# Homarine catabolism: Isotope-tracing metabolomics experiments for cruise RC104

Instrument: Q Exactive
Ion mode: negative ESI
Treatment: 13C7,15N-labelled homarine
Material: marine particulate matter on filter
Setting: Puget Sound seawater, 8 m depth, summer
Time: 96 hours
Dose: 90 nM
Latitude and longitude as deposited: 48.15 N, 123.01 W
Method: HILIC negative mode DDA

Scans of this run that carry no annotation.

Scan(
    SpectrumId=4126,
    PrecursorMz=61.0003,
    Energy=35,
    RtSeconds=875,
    masses=[60.9919],
    heights=[100]
)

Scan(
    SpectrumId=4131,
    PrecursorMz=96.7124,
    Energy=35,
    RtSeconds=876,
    masses=[79.9561],
    heights=[100]
)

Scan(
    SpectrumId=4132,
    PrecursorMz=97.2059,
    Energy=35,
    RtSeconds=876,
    masses=[79.9561],
    heights=[100]
)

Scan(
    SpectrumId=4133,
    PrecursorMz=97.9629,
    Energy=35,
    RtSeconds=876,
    masses=[80.9555,80.9602,81.9518,97.9628],
    heights=[21,3,7,100]
)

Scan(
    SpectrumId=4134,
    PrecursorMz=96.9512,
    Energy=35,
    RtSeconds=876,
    masses=[79.9561],
    heights=[100]
)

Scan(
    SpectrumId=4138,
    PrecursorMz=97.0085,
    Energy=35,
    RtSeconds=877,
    masses=[79.9561],
    heights=[100]
)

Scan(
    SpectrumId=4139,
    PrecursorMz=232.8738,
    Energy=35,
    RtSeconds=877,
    masses=[96.9588,152.9166,170.9273,232.8740],
    heights=[39,100,8,50]
)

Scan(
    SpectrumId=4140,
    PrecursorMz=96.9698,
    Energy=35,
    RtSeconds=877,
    masses=[79.9561],
    heights=[100]
)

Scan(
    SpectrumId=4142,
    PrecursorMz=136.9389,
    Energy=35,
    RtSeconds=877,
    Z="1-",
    masses=[136.9390],
    heights=[100]
)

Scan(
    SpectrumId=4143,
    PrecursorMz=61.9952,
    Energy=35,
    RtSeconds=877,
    masses=[61.9871,61.9952],
    heights=[100,34]
)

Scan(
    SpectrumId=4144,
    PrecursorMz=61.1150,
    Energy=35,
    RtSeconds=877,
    masses=[60.9919],
    heights=[100]
)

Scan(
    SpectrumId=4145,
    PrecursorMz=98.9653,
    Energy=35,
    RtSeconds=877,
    masses=[81.9519,81.9603,98.9628],
    heights=[23,3,100]
)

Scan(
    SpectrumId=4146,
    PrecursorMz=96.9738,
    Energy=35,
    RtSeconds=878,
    masses=[79.9561],
    heights=[100]
)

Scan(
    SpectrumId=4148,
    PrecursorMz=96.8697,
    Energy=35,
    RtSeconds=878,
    masses=[79.9561],
    heights=[100]
)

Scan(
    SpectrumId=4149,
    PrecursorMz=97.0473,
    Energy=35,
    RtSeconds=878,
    masses=[79.9561],
    heights=[100]
)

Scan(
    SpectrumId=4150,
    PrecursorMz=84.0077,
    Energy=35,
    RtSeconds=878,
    masses=[57.0334,66.9407],
    heights=[100,78]
)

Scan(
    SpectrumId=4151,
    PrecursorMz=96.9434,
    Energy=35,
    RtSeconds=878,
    masses=[79.9561],
    heights=[100]
)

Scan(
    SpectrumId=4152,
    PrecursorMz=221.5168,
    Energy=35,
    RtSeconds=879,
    masses=[52.9483,55.0465,55.0820,59.9485,193.8645],
    heights=[76,100,83,83,95]
)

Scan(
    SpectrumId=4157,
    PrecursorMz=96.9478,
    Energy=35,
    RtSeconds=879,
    masses=[79.9561],
    heights=[100]
)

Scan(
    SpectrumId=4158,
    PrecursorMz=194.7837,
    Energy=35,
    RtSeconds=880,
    masses=[96.9588],
    heights=[100]
)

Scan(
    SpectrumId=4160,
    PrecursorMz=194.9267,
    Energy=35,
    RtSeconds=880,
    masses=[96.9588],
    heights=[100]
)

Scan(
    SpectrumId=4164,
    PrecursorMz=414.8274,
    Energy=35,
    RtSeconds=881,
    masses=[136.9388,138.9359,216.8964,218.8843,218.8941,234.9070,236.9054,314.8636,316.8604,334.8640],
    heights=[10,13,26,12,59,13,19,21,100,9]
)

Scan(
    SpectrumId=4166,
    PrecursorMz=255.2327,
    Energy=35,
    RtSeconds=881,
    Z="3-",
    masses=[156.9260,174.9366,215.7941,216.8968,218.8933,234.9070,236.8835,236.9044,255.2327,302.0367],
    heights=[1,5,3,2,1,1,4,1,100,1]
)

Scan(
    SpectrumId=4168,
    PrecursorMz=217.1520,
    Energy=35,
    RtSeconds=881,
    masses=[96.9588,136.9390,137.9397],
    heights=[91,100,6]
)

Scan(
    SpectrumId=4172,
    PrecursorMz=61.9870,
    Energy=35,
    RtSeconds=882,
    masses=[61.9871,61.9952],
    heights=[100,32]
)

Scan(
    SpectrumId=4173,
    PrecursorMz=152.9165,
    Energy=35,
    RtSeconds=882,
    masses=[152.9166],
    heights=[100]
)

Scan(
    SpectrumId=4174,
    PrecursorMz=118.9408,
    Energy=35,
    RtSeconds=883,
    masses=[95.9510,118.9409],
    heights=[28,100]
)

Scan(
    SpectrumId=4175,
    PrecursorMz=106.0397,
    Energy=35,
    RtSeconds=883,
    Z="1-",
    masses=[59.9953,64.0180,65.0133,79.0290,106.0398],
    heights=[1,10,15,1,100]
)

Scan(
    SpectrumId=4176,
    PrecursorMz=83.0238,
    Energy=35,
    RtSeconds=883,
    masses=[65.0133,80.9829,83.0238],
    heights=[1,1,100]
)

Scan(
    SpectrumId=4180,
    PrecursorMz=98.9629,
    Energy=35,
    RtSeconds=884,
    masses=[81.9519,98.9629],
    heights=[21,100]
)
